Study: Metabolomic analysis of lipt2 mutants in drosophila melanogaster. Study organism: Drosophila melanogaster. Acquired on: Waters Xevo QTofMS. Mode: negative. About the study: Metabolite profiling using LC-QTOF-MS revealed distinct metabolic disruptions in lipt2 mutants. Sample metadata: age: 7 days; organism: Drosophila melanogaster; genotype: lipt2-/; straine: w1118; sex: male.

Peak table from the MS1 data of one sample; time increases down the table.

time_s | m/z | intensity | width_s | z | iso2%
660 | 115.011 | 5.6e0 | 6 | - | -
660 | 159.445 | 4.1e0 | 5 | - | -
660 | 91.005 | 3.0e0 | 7 | - | -
661 | 144.974 | 1.5e1 | 6 | - | -
661 | 142.019 | 1.8e1 | 11 | - | -
662 | 110.900 | 2.2e1 | 12 | - | -
662 | 134.943 | 1.5e1 | 6 | - | -
662 | 202.096 | 1.3e1 | 13 | - | -
662 | 60.016 | 8.1e0 | 19 | - | -
663 | 336.059 | 9.1e0 | 4 | - | -
664 | 112.903 | 4.1e0 | 4 | - | -
665 | 143.033 | 1.8e1 | 4 | - | -
665 | 89.025 | 1.6e1 | 5 | - | -
665 | 74.942 | 9.1e0 | 11 | - | -
665 | 219.053 | 5.4e0 | 8 | - | -
666 | 200.093 | 1.8e1 | 4 | - | -
666 | 94.927 | 1.0e1 | 9 | - | -
666 | 129.090 | 7.9e0 | 6 | - | -
666 | 181.073 | 2.6e1 | 20 | - | -
666 | 254.970 | 8.1e0 | 6 | - | -
667 | 143.981 | 5.0e0 | 8 | - | -
667 | 192.057 | 4.1e0 | 6 | - | -
667 | 131.941 | 3.0e0 | 4 | - | -
668 | 119.033 | 2.1e1 | 6 | - | -
668 | 202.093 | 1.5e1 | 10 | - | -
668 | 108.902 | 2.6e1 | 13 | - | -
668 | 195.813 | 1.7e1 | 10 | - | -
668 | 112.081 | 1.5e1 | 6 | - | -
669 | 112.088 | 1.0e1 | 5 | - | -
669 | 170.056 | 4.1e0 | 4 | - | -
670 | 102.955 | 1.3e1 | 26 | - | -
670 | 91.003 | 6.1e0 | 11 | - | -
670 | 116.973 | 2.0e1 | 18 | - | -
670 | 74.944 | 7.1e0 | 5 | - | -
671 | 169.048 | 1.1e1 | 10 | - | -
671 | 138.019 | 5.4e0 | 4 | - | -
672 | 118.932 | 2.3e1 | 33 | - | -
672 | 129.024 | 9.1e0 | 10 | - | -
672 | 101.030 | 6.1e0 | 5 | - | -
673 | 157.992 | 2.4e1 | 13 | - | -
673 | 87.008 | 1.1e1 | 17 | - | -
673 | 170.843 | 4.1e0 | 4 | - | -
673 | 107.014 | 2.0e0 | 8 | - | -
673 | 169.054 | 9.1e0 | 6 | - | -
673 | 274.146 | 4.1e0 | 5 | - | -
673 | 335.061 | 4.1e0 | 6 | - | -
674 | 272.117 | 6.4e0 | 4 | - | -
674 | 105.022 | 3.0e0 | 8 | - | -
675 | 130.947 | 2.0e1 | 11 | - | -
675 | 134.943 | 1.5e1 | 15 | - | -
675 | 217.048 | 2.8e1 | 8 | - | -
675 | 74.941 | 1.0e1 | 10 | - | -
676 | 175.093 | 1.0e1 | 7 | - | -
677 | 219.043 | 1.2e1 | 6 | - | -
677 | 109.043 | 5.1e0 | 4 | - | -
677 | 179.841 | 4.1e0 | 5 | - | -
678 | 87.044 | 1.5e1 | 3 | - | -
678 | 117.016 | 7.1e0 | 7 | - | -
678 | 116.934 | 3.0e0 | 6 | - | -
678 | 254.970 | 1.1e1 | 3 | - | -
678 | 96.970 | 7.1e0 | 8 | - | -
678 | 170.072 | 6.5e0 | 6 | - | -
678 | 224.973 | 5.8e0 | 4 | - | -
680 | 110.900 | 1.9e1 | 8 | - | -
680 | 242.136 | 4.1e0 | 6 | - | -
680 | 218.006 | 1.6e0 | 4 | - | -
680 | 121.027 | 9.1e0 | 9 | - | -
680 | 104.957 | 7.1e0 | 8 | - | -
680 | 143.988 | 5.5e0 | 10 | - | -
680 | 162.841 | 3.0e0 | 6 | - | -
681 | 187.064 | 9.1e0 | 4 | - | -
681 | 268.114 | 3.0e0 | 8 | - | -
682 | 154.085 | 9.1e0 | 6 | - | -
682 | 117.022 | 8.5e0 | 15 | - | -
682 | 142.087 | 4.1e0 | 6 | - | -
683 | 202.100 | 1.3e1 | 12 | - | -
684 | 89.024 | 1.6e1 | 17 | - | -
684 | 144.973 | 1.3e1 | 5 | - | -
684 | 282.129 | 1.0e1 | 5 | - | -
684 | 91.005 | 5.1e0 | 5 | - | -
684 | 120.928 | 1.5e1 | 4 | - | -
685 | 108.901 | 2.6e1 | 7 | - | -
685 | 92.928 | 9.9e0 | 4 | - | -
685 | 80.973 | 2.0e0 | 6 | - | -
686 | 169.051 | 1.3e1 | 10 | - | -
686 | 201.802 | 7.1e0 | 4 | - | -
687 | 99.045 | 1.4e1 | 4 | - | -
687 | 158.086 | 2.9e1 | 4 | - | -
687 | 112.897 | 5.1e0 | 2 | - | -
687 | 158.661 | 5.0e0 | 11 | - | -
688 | 217.048 | 2.4e1 | 7 | - | -
688 | 255.058 | 1.3e1 | 4 | - | -
688 | 225.074 | 7.1e0 | 6 | - | -
688 | 157.307 | 4.5e0 | 7 | - | -
688 | 80.973 | 2.0e0 | 6 | - | -
689 | 121.030 | 8.1e0 | 3 | - | -
689 | 160.841 | 7.6e0 | 5 | - | -
689 | 139.075 | 7.1e0 | 6 | - | -
689 | 143.031 | 1.6e1 | 12 | - | -
689 | 126.089 | 6.1e0 | 5 | - | -
